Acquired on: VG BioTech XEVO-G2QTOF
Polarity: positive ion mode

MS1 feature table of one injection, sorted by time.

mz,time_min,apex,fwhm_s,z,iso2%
186.956,2.15,5.3e2,1,-,-
144.100,2.15,5.8e2,1,-,-
345.144,2.15,7.7e2,2,-,-
150.073,2.16,5.3e2,2,-,-
301.143,2.16,6.3e2,1,-,-
144.102,2.16,5.4e2,2,-,-
190.106,2.16,6.9e2,3,-,-
532.200,2.17,5.1e2,1,-,-
370.244,2.17,6.3e2,2,-,-
321.093,2.17,1.1e3,1,-,-
458.157,2.17,5.5e2,1,-,-
139.038,2.18,6.7e2,3,-,-
345.149,2.18,5.0e2,1,-,-
328.196,2.18,1.2e3,2,-,-
321.095,2.19,1.0e3,2,1,-
193.068,2.19,1.0e3,2,-,-
225.087,2.20,6.5e2,1,-,-
400.145,2.20,1.3e3,2,-,-
373.198,2.21,6.9e2,2,-,-
368.101,2.21,9.7e2,2,-,-
532.204,2.22,5.5e2,1,-,-
368.098,2.24,7.1e2,1,-,-
191.070,2.24,5.9e2,2,-,-
190.145,2.24,5.9e2,3,-,-
371.146,2.24,5.2e2,1,-,-
145.049,2.24,6.2e2,4,-,-
168.075,2.25,5.2e2,2,-,-
311.113,2.25,1.4e3,3,-,-
382.034,2.25,8.7e2,3,-,-
746.176,2.25,6.6e2,2,-,-
153.055,2.25,5.2e2,3,-,-
193.069,2.26,6.9e2,2,-,-
191.070,2.26,6.2e2,1,1,-
197.084,2.26,5.0e2,1,-,-
149.059,2.26,1.2e3,5,-,-
135.044,2.26,1.4e3,4,-,-
297.110,2.26,7.4e2,3,-,-
141.958,2.26,5.0e2,8,-,-
209.089,2.26,7.1e2,2,-,-
392.189,2.26,5.1e2,3,-,-
127.038,2.27,1.4e3,4,-,-
355.106,2.27,6.7e2,1,-,-
289.092,2.27,7.4e2,2,-,-
209.093,2.27,6.7e2,2,-,-
512.211,2.28,1.0e3,2,-,-
186.955,2.28,5.2e2,2,-,-
167.090,2.29,9.6e2,3,-,-
530.190,2.29,7.0e2,2,-,-
167.087,2.29,8.0e2,1,-,-
362.143,2.29,5.2e2,2,-,-
158.070,2.30,1.0e3,3,2,-
182.117,2.30,7.4e2,2,-,-
135.067,2.30,1.3e3,3,-,-
412.046,2.30,9.6e2,3,-,-
341.124,2.30,6.8e2,1,-,-
304.138,2.31,5.4e2,3,-,-
196.072,2.32,5.3e2,2,-,-
188.037,2.32,8.2e2,3,-,-
376.137,2.32,1.1e3,3,1,-
416.101,2.32,5.2e2,3,-,-
806.192,2.32,6.7e2,1,1,-
422.202,2.33,1.2e3,4,1,-
256.154,2.33,1.1e3,3,1,-
367.149,2.33,5.5e2,2,-,-
339.156,2.33,5.1e2,3,-,-
183.065,2.34,1.1e3,4,-,-
210.112,2.34,1.3e3,1,-,-
210.113,2.34,1.5e3,2,1,-
376.136,2.35,6.6e2,1,1,-
181.083,2.35,5.0e2,1,-,-
250.190,2.35,5.9e2,2,-,-
394.166,2.36,5.4e2,1,1,-
182.081,2.36,1.6e3,3,-,-
337.140,2.37,5.5e2,1,-,-
320.171,2.38,1.1e3,3,-,-
158.117,2.39,1.2e3,3,-,-
384.115,2.39,8.2e2,3,-,-
169.052,2.39,5.8e2,1,-,-
169.049,2.40,8.4e2,3,-,-
532.203,2.40,1.1e3,2,-,-
113.060,2.40,5.2e2,2,-,-
256.155,2.41,9.7e2,3,-,-
369.996,2.41,5.0e2,1,-,-
137.023,2.42,5.8e2,3,-,-
186.959,2.42,6.4e2,1,-,-
674.145,2.42,5.5e2,1,-,-
402.223,2.42,1.3e3,1,-,-
155.034,2.42,1.2e3,4,-,-
141.959,2.43,5.1e2,1,-,-
356.156,2.43,6.5e2,1,-,-
532.210,2.43,6.5e2,1,-,-
692.177,2.43,5.3e2,1,-,-
177.056,2.44,6.4e2,4,1,-
138.054,2.45,5.0e2,2,-,-
659.161,2.46,8.9e2,1,-,-
674.152,2.46,1.2e3,2,1,48
659.172,2.46,9.2e2,1,-,-
661.177,2.46,1.5e3,4,-,-
164.071,2.46,8.9e2,3,-,-
482.207,2.47,1.3e3,3,1,-
676.164,2.47,6.5e2,1,-,-
365.123,2.47,6.0e2,2,-,-
515.115,2.47,5.6e2,1,-,-
372.221,2.48,6.9e2,2,-,-
355.105,2.48,6.6e2,3,-,-
674.154,2.48,1.2e3,2,-,-
274.104,2.48,5.6e2,3,-,-
659.157,2.49,1.3e3,2,-,-
163.038,2.49,6.0e2,3,-,-
517.135,2.49,6.6e2,4,-,-
515.122,2.49,8.2e2,2,1,-
692.162,2.49,8.9e2,6,-,-
355.100,2.49,5.9e2,1,1,-
515.114,2.50,6.7e2,2,-,-
659.163,2.50,8.4e2,1,-,-
171.102,2.51,5.0e2,3,-,-
676.179,2.51,5.0e2,1,-,-
659.153,2.52,6.9e2,1,-,-
676.243,2.52,1.2e3,3,-,-
659.163,2.52,6.8e2,3,-,-
397.198,2.52,6.1e2,1,-,-
158.117,2.52,6.8e2,2,-,-
674.153,2.53,1.0e3,3,-,-
402.207,2.53,5.2e2,0,-,-
661.177,2.53,7.4e2,1,1,-
240.160,2.54,1.1e3,3,-,-
232.155,2.54,1.2e3,3,-,-
402.212,2.55,1.1e3,2,1,-
547.190,2.55,7.3e2,1,-,-
547.198,2.55,5.9e2,2,-,-
661.173,2.55,5.2e2,2,-,-
692.165,2.55,6.3e2,2,-,-
342.216,2.56,6.7e2,1,-,-
163.037,2.56,5.3e2,3,-,-
155.069,2.57,5.2e2,2,-,-
402.209,2.57,7.3e2,1,-,-
418.245,2.58,1.4e3,3,-,-
235.144,2.58,5.5e2,2,-,-
281.100,2.58,1.2e3,3,-,-
135.101,2.59,7.0e2,3,-,-
342.213,2.59,1.2e3,3,-,-
306.157,2.59,5.3e2,1,-,-
709.201,2.60,5.1e2,1,-,-
110.020,2.60,5.7e2,1,-,-
186.956,2.61,6.1e2,4,-,-
158.003,2.61,5.7e2,4,-,-
692.169,2.61,5.0e2,2,-,-
224.129,2.64,8.4e2,2,-,-
658.158,2.64,8.0e2,4,-,-
515.113,2.64,7.0e2,3,1,-
224.126,2.65,8.9e2,1,1,-
691.189,2.65,5.0e2,1,-,-
707.190,2.65,5.8e2,1,-,-
709.195,2.65,1.2e3,4,-,-
515.121,2.66,1.1e3,1,-,-
661.259,2.66,5.0e2,3,-,-
709.218,2.66,7.3e2,1,-,-
137.060,2.66,5.9e2,3,-,-
266.155,2.66,5.1e2,0,-,-
709.200,2.67,1.1e3,2,-,-
356.110,2.67,7.5e2,1,-,-
660.176,2.67,6.0e2,1,-,-
515.120,2.67,8.9e2,1,1,-
179.034,2.67,1.5e3,3,-,-
193.134,2.67,1.0e3,2,-,-
354.093,2.68,6.6e2,2,-,-
449.042,2.68,4.9e2,3,-,-
325.093,2.69,9.3e2,1,-,-
393.061,2.69,1.5e3,3,-,-
353.088,2.69,1.3e3,3,-,-
181.050,2.69,1.4e3,3,-,-
762.110,2.69,6.1e2,3,-,-
133.029,2.69,5.4e2,2,-,-
356.099,2.69,1.4e3,1,-,-
145.028,2.69,5.8e2,4,-,-
335.078,2.69,5.2e2,2,-,-
177.055,2.69,1.2e3,3,1,-
390.182,2.69,5.9e2,2,-,-
239.096,2.70,1.5e3,3,-,-
354.096,2.70,8.1e2,3,-,-
165.053,2.70,1.0e3,1,-,-
1116.220,2.70,6.9e2,0,1,43
288.016,2.70,5.9e2,2,-,-
658.168,2.70,5.8e2,1,-,-
1115.199,2.70,6.1e2,1,-,-
495.233,2.70,1.7e3,1,-,-
762.126,2.70,5.9e2,1,-,-
325.100,2.71,9.7e2,1,-,-
328.126,2.71,5.7e2,1,-,-
325.089,2.72,1.1e3,2,-,-
691.206,2.73,5.7e2,1,-,-
658.168,2.73,5.6e2,1,-,-
515.120,2.73,6.6e2,2,-,-
660.267,2.73,5.0e2,1,-,-
346.134,2.73,9.9e2,3,-,-
132.043,2.74,1.2e3,2,1,-
691.188,2.74,8.7e2,2,-,-
691.199,2.74,7.3e2,1,-,-
517.135,2.74,5.1e2,3,1,-
660.149,2.75,5.2e2,1,-,-
